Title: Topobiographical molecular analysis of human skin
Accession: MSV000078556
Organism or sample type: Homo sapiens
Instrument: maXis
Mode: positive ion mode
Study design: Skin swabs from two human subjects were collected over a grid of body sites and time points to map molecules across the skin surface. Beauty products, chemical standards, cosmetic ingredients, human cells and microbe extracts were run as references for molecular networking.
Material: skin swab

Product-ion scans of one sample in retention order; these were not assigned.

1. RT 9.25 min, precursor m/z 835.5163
215.159,29%
365.134,100%
366.132,37%
444.835,29%
564.380,33%
709.412,39%
710.402,40%
831.592,49%
832.603,49%
833.536,61%

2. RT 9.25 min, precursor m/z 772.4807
105.032,19%
111.042,14%
177.090,31%
205.084,12%
377.194,100%
378.197,27%
379.202,15%
755.479,79%
756.485,15%
770.105,12%

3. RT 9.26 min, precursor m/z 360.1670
105.032,32%
106.035,4%
163.074,100%
164.078,14%

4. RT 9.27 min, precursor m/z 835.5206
173.133,25%
297.097,30%
365.132,63%
509.306,31%
563.356,30%
709.406,100%
764.565,40%
831.601,38%
833.539,45%
833.607,53%

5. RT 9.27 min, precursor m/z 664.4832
173.149,52%
231.196,53%
233.173,43%
337.107,30%
365.133,100%
655.997,36%
656.494,36%
656.992,35%
661.463,49%
662.456,43%

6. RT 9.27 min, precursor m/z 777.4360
175.010,41%
177.091,39%
372.104,30%
378.196,41%
399.176,38%
417.184,100%
445.108,25%
461.285,24%
637.312,24%
775.530,25%

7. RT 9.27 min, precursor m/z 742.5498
251.255,11%
262.252,75%
263.251,15%
309.276,11%
544.503,27%
562.515,51%
563.519,28%
724.569,100%
725.573,50%
726.579,14%

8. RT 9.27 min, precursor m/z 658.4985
231.191,32%
310.289,22%
312.292,21%
345.201,23%
401.233,25%
405.321,21%
411.363,100%
412.367,45%
613.466,36%
656.498,21%

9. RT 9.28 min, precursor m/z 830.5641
101.058,47%
111.043,45%
201.109,33%
341.265,70%
541.361,34%
543.288,40%
709.421,41%
813.567,100%
827.489,56%
828.486,39%

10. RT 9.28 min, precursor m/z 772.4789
173.154,18%
174.152,17%
177.090,40%
377.194,100%
378.193,27%
417.184,22%
561.394,20%
755.485,50%
756.486,40%
770.596,20%

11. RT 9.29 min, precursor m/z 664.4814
115.109,72%
117.091,35%
173.151,78%
270.219,31%
325.197,29%
365.133,100%
655.994,87%
656.492,89%
657.001,39%
658.487,38%

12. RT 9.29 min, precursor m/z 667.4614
117.092,12%
173.150,21%
231.190,10%
365.134,11%
655.999,26%
656.496,17%
658.466,12%
664.509,100%
665.011,94%
665.513,54%

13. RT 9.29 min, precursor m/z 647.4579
263.193,10%
297.244,6%
333.289,9%
337.101,100%
338.106,8%
355.284,7%
395.354,9%
507.365,7%
635.382,6%
645.471,20%

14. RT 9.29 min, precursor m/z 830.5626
101.058,36%
129.054,56%
157.126,31%
341.267,100%
366.139,33%
541.371,44%
687.439,56%
709.409,41%
813.572,31%
814.574,58%

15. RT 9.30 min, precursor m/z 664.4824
115.110,71%
117.090,37%
173.151,66%
233.175,39%
365.132,59%
655.997,100%
656.497,83%
656.997,40%
658.474,72%
661.463,43%

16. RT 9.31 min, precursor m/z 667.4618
115.110,9%
117.088,12%
173.152,12%
231.196,9%
655.991,10%
658.979,11%
659.477,9%
664.510,100%
665.009,83%
665.512,48%

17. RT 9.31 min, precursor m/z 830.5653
101.061,97%
111.042,60%
129.054,78%
341.266,78%
541.392,64%
563.353,100%
709.406,64%
813.571,73%
814.572,64%
828.578,46%

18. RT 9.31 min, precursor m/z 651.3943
267.158,12%
337.103,100%
338.106,30%
343.230,7%
361.236,7%
362.237,6%
379.245,14%
648.492,8%
649.474,8%
649.535,7%

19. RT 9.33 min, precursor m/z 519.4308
98.982,39%
141.161,59%
177.088,100%
178.091,40%
239.139,39%
251.045,52%
377.189,38%
378.189,25%
379.193,25%
379.295,24%

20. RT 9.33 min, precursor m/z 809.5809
117.088,41%
173.152,98%
283.262,100%
499.338,54%
500.348,38%
723.556,35%
727.610,37%
806.517,35%
807.520,38%
807.589,48%

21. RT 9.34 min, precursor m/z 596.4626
125.094,11%
183.099,15%
195.101,19%
213.109,16%
259.166,9%
277.177,38%
295.188,100%
296.193,29%
411.361,29%
412.363,10%

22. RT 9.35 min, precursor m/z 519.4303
98.981,65%
105.034,33%
141.161,48%
177.088,100%
178.090,43%
239.137,35%
251.044,55%
323.291,41%
377.186,43%
517.389,35%

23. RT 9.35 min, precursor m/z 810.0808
115.109,87%
117.091,37%
173.152,100%
283.262,68%
289.235,35%
337.098,45%
407.294,35%
499.337,61%
499.377,47%
806.664,32%

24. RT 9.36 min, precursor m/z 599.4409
167.107,4%
195.099,9%
277.180,4%
295.189,17%
296.190,9%
317.169,5%
365.133,4%
411.361,100%
412.363,36%
413.369,4%

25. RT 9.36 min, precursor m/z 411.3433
110.069,34%
111.112,32%
117.067,30%
141.090,36%
158.077,34%
177.088,100%
209.144,33%
324.255,30%
352.288,38%
391.336,30%

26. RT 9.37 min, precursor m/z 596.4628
95.085,5%
123.114,8%
157.100,6%
195.101,12%
277.178,10%
278.183,7%
295.187,28%
296.192,6%
411.360,100%
412.362,25%

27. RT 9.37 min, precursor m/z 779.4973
157.124,100%
235.094,57%
255.229,59%
339.328,88%
456.343,50%
521.339,72%
735.581,55%
777.461,78%
777.539,95%
777.581,64%

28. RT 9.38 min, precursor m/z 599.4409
167.105,3%
195.105,5%
295.189,12%
296.190,3%
317.174,3%
365.138,4%
411.359,100%
412.361,49%
413.367,5%
599.448,3%

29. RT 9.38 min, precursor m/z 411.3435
105.033,57%
141.068,55%
152.059,55%
154.073,71%
177.089,100%
178.092,67%
251.043,90%
275.259,57%
349.261,67%
391.343,57%

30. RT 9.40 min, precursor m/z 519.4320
98.981,43%
105.033,27%
141.162,54%
163.074,44%
177.089,100%
178.091,36%
239.138,41%
240.147,23%
377.180,24%
379.294,46%

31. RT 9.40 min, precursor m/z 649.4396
164.070,6%
173.148,7%
191.145,6%
249.197,6%
337.104,100%
338.109,31%
365.133,7%
411.357,6%
595.476,6%
645.479,10%

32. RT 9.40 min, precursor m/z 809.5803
115.109,90%
173.152,95%
174.152,89%
177.090,63%
231.194,71%
234.176,68%
283.261,100%
307.262,63%
365.135,95%
806.664,58%

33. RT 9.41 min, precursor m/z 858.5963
207.108,47%
298.094,48%
337.104,100%
365.130,78%
449.274,45%
520.393,47%
854.672,90%
855.184,97%
855.674,100%
856.198,53%

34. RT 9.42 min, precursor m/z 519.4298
98.982,100%
141.161,37%
163.073,26%
177.090,91%
178.094,33%
239.140,75%
323.291,80%
366.133,19%
377.191,42%
379.290,44%

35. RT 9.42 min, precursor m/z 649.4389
141.113,5%
221.139,5%
308.890,5%
309.169,6%
323.293,9%
337.102,100%
338.105,29%
339.109,6%
647.441,6%
647.472,5%

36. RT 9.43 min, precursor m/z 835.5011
337.104,32%
342.266,48%
495.292,58%
519.400,29%
563.347,29%
709.404,100%
710.416,87%
711.428,40%
831.603,64%
833.674,32%

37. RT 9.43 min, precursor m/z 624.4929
99.046,18%
213.109,28%
279.200,31%
293.172,26%
295.187,100%
315.233,19%
341.267,37%
483.357,19%
621.481,20%
622.436,21%

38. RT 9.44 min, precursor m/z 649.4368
209.115,3%
263.193,4%
307.135,3%
337.103,100%
338.105,20%
361.239,5%
379.245,6%
453.240,5%
647.431,5%
647.479,4%

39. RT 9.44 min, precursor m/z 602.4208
99.042,26%
157.104,33%
277.937,28%
317.171,100%
319.177,43%
331.238,28%
365.135,39%
366.137,47%
388.290,30%
599.448,63%

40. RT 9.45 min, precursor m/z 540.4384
113.059,7%
141.113,8%
165.124,7%
175.011,7%
193.119,25%
195.137,15%
211.131,100%
212.134,33%
237.139,8%
538.421,7%

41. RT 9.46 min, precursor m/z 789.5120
177.086,58%
365.133,73%
377.194,69%
393.145,58%
626.574,100%
627.563,61%
775.527,76%
787.563,63%
787.576,60%
787.600,84%

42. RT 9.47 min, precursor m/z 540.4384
99.042,6%
113.058,8%
129.051,7%
133.097,8%
175.012,7%
175.114,7%
193.120,24%
211.132,100%
212.136,9%
337.104,7%

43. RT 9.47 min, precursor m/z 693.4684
173.154,100%
174.153,53%
175.132,61%
214.149,61%
231.194,89%
269.717,80%
293.203,52%
298.736,73%
685.521,52%
691.512,82%

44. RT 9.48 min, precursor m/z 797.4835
111.043,40%
177.088,100%
195.096,43%
365.135,49%
395.303,40%
794.040,51%
794.671,55%
795.036,40%
795.553,52%
795.607,55%

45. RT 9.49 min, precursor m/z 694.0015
101.094,22%
115.110,48%
117.090,33%
173.152,47%
175.129,18%
365.134,29%
685.018,25%
685.515,34%
690.507,28%
691.506,100%

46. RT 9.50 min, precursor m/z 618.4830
133.098,11%
147.113,8%
192.944,9%
199.143,11%
241.192,11%
291.160,10%
395.364,100%
396.367,36%
398.380,8%
598.461,8%

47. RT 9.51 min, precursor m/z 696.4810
115.108,11%
117.089,7%
173.152,10%
269.718,6%
685.004,6%
685.517,7%
693.530,100%
694.030,76%
694.530,35%
694.605,5%

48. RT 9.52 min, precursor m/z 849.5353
151.109,46%
283.266,73%
307.256,63%
577.368,46%
723.436,100%
724.436,54%
845.617,86%
846.611,44%
847.547,46%
847.652,47%

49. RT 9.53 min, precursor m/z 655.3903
100.048,23%
105.068,23%
141.115,26%
153.049,24%
243.172,26%
312.295,36%
313.295,35%
337.100,99%
338.108,100%
339.102,31%

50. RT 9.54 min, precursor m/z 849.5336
177.087,34%
231.192,42%
283.258,60%
509.305,65%
510.305,42%
577.364,42%
723.435,89%
845.605,100%
846.620,59%
847.582,39%

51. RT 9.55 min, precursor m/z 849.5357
337.115,60%
366.128,60%
509.303,100%
510.303,69%
533.428,65%
723.424,81%
724.424,77%
845.621,71%
846.617,94%
847.592,73%

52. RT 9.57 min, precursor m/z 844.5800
111.042,72%
341.268,100%
342.265,37%
365.129,35%
555.395,51%
680.623,97%
682.628,40%
827.583,85%
841.675,35%
842.179,37%

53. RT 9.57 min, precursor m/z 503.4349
98.983,7%
145.126,6%
149.063,6%
167.081,10%
223.144,100%
224.147,14%
363.295,24%
364.305,7%
365.136,17%
501.366,8%

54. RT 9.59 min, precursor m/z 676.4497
105.033,9%
177.089,26%
337.102,52%
337.306,15%
338.109,10%
338.309,7%
365.134,100%
366.137,16%
377.189,11%
537.412,5%

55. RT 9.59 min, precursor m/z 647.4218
133.081,6%
151.075,7%
213.079,5%
255.237,7%
308.153,5%
337.102,100%
338.106,10%
365.132,7%
455.328,6%
645.463,16%

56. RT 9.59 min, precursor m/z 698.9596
115.110,10%
173.148,10%
214.152,4%
309.275,6%
337.102,5%
695.032,5%
695.541,5%
696.009,100%
696.510,84%
697.009,39%

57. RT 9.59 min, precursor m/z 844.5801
111.044,84%
215.126,62%
233.080,68%
297.092,58%
341.272,75%
555.388,68%
680.615,87%
681.626,100%
827.593,62%
841.136,53%

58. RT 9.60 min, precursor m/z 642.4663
181.049,25%
207.060,30%
213.075,33%
253.069,57%
254.076,32%
309.131,92%
327.143,48%
383.202,100%
439.264,39%
642.469,30%

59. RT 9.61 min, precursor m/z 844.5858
111.044,47%
129.050,44%
205.090,51%
337.110,47%
341.264,100%
342.271,60%
509.309,52%
555.388,69%
680.623,66%
828.582,61%

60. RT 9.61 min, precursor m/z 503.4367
111.014,10%
147.116,9%
167.076,9%
209.117,10%
223.144,100%
225.126,11%
363.300,38%
363.356,9%
364.301,14%
365.134,10%

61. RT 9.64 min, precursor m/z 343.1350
105.030,37%
163.074,100%
164.076,10%
193.157,5%
211.196,4%
215.023,5%
239.137,5%
314.040,4%
341.257,7%

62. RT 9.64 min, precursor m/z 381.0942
194.119,65%
212.125,71%
221.229,62%
243.940,71%
251.047,85%
323.175,74%
362.231,68%
363.306,100%
372.773,68%
379.277,65%

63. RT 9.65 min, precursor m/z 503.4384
141.164,10%
165.066,11%
175.014,12%
223.143,100%
224.147,14%
261.116,8%
363.301,27%
364.304,13%
365.137,12%
365.303,12%

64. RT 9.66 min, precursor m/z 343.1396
105.031,25%
106.035,5%
111.035,2%
163.074,100%
164.075,11%
165.041,2%
176.065,3%
197.111,3%
301.074,3%
341.261,7%

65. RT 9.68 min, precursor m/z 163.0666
99.970,5%
105.032,100%
106.011,5%
121.093,5%
136.049,5%

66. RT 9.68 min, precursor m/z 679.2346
243.088,2%
337.102,54%
338.107,13%
339.111,2%
365.134,100%
366.137,29%
367.135,2%
407.370,2%
677.511,3%
677.624,2%

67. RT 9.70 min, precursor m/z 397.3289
133.099,34%
195.123,38%
196.132,39%
199.068,66%
273.030,39%
299.154,49%
337.109,48%
379.334,48%
395.300,38%
395.364,100%

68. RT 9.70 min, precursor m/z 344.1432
105.032,31%
106.039,10%
123.936,6%
163.074,100%
164.077,15%
175.956,5%
177.087,6%
215.027,5%
223.129,6%
327.077,7%

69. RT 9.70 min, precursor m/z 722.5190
115.109,70%
117.091,63%
173.152,61%
177.089,39%
283.261,76%
337.100,55%
381.103,100%
718.617,40%
719.617,45%
720.627,41%

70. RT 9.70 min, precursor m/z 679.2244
337.102,58%
338.106,11%
339.111,3%
365.134,100%
366.135,24%
367.135,5%

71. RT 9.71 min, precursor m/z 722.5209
117.087,67%
173.151,95%
345.127,53%
381.106,88%
714.037,70%
714.533,62%
719.539,55%
719.623,90%
720.561,100%
720.625,57%

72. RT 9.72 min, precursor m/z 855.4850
105.032,67%
115.111,50%
173.149,50%
177.090,100%
233.170,48%
311.288,38%
312.296,40%
545.240,43%
851.585,73%
852.579,46%

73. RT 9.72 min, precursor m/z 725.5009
115.073,11%
115.108,14%
173.151,13%
174.158,10%
337.101,20%
714.541,10%
722.318,20%
722.553,70%
723.050,100%
723.563,67%

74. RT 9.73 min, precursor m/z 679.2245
337.103,40%
338.107,11%
339.110,3%
361.235,2%
365.133,100%
366.136,23%
367.142,6%
663.456,3%
677.476,3%
677.518,3%

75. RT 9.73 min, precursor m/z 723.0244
115.109,28%
117.090,26%
173.152,45%
175.131,32%
233.176,22%
365.133,32%
381.110,36%
714.042,27%
719.548,23%
721.320,100%

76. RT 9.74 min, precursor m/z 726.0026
115.110,19%
173.153,17%
337.103,14%
381.103,10%
714.536,15%
722.319,11%
722.552,51%
723.052,100%
723.558,76%
724.056,27%

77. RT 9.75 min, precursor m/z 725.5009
115.109,7%
117.090,10%
173.152,23%
337.102,7%
383.102,6%
714.540,13%
722.321,11%
722.549,100%
723.052,82%
723.555,45%

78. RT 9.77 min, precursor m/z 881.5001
177.089,58%
256.163,58%
270.216,52%
327.763,47%
328.148,50%
337.306,76%
365.131,100%
366.129,64%
877.595,68%
878.730,44%

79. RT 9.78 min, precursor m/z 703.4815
105.030,4%
163.076,7%
309.272,4%
327.140,4%
344.156,3%
360.184,4%
365.134,100%
366.138,16%
443.850,3%
700.567,4%

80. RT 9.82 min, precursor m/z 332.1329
105.032,16%
106.039,6%
107.041,4%
107.968,4%
149.057,100%
150.063,12%
165.926,3%
197.966,3%
268.161,3%
273.073,3%

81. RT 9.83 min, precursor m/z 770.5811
262.249,74%
572.537,20%
573.539,14%
590.550,65%
591.551,30%
752.602,100%
753.603,71%
767.612,14%
768.617,15%
770.589,15%

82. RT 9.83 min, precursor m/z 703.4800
163.073,7%
253.068,6%
310.139,3%
327.140,3%
343.158,4%
365.134,100%
366.139,7%
700.580,3%
701.474,3%
701.529,3%

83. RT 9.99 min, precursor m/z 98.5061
88.508,18%
89.507,100%
91.503,32%
92.009,20%

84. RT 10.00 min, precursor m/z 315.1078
105.032,40%
106.033,5%
149.009,5%
149.058,100%
150.061,14%
177.090,14%
179.010,5%
181.086,5%
221.010,5%
245.877,5%

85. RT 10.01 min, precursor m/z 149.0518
88.978,17%
90.904,16%
105.032,100%
110.951,16%
112.955,26%
113.962,27%
128.945,52%
130.005,36%
134.973,17%
139.980,17%

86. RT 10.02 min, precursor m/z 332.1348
105.032,30%
106.038,4%
149.058,100%
150.062,14%
193.890,3%
203.113,3%
229.879,3%
273.892,3%
307.877,4%
313.210,3%
